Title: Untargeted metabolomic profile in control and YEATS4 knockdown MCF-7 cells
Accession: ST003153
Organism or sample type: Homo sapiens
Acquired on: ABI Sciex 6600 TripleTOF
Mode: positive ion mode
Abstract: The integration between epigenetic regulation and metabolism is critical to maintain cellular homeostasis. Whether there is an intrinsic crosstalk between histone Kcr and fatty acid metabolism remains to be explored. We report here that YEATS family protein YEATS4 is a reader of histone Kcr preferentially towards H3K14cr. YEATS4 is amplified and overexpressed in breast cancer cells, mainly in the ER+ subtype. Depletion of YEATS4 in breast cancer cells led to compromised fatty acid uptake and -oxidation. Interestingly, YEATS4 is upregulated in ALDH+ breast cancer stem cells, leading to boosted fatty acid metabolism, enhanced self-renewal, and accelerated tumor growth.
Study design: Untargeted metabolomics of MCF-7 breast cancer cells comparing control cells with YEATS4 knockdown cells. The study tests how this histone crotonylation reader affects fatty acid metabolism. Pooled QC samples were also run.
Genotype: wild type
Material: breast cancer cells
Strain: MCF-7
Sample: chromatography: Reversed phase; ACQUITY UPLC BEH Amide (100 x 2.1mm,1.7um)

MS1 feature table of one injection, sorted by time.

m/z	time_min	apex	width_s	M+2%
279.103	4.94	2.5e3	9	-
338.089	4.94	2.1e3	3	-
250.994	4.94	2.0e3	5	-
375.113	4.94	1.6e3	6	12
152.075	4.94	1.5e3	7	-
606.360	4.94	1.3e3	3	-
184.079	4.95	4.0e3	5	-
803.369	4.95	1.6e3	3	-
822.348	4.97	2.4e3	3	-
169.102	4.98	1.4e3	4	-
227.147	4.99	3.1e3	4	-
81.047	4.99	2.8e3	3	-
98.074	4.99	2.0e3	4	-
236.896	4.99	1.4e3	3	-
160.906	5.00	4.8e3	16	-
298.824	5.00	1.7e3	14	-
676.691	5.02	5.6e3	8	-
776.654	5.02	4.7e3	8	-
678.685	5.02	3.4e3	8	-
876.614	5.02	2.5e3	7	-
974.602	5.02	1.7e3	7	-
976.581	5.02	1.7e3	3	-
816.603	5.02	1.7e3	8	-
677.684	5.02	1.5e3	6	-
577.726	5.02	1.2e3	8	-
476.764	5.04	5.7e3	9	-
286.115	5.04	3.5e3	6	-
712.665	5.04	2.9e3	8	-
615.682	5.04	1.8e3	8	-
515.721	5.04	1.7e3	7	-
914.576	5.04	1.6e3	8	-
294.940	5.05	4.7e3	11	-
258.003	5.05	3.3e3	5	-
770.709	5.05	3.2e3	6	-
278.840	5.05	3.1e3	8	-
478.761	5.05	3.0e3	8	-
910.614	5.05	2.4e3	6	107
552.690	5.05	2.3e3	8	-
648.679	5.05	2.3e3	6	-
970.644	5.05	1.9e3	7	-
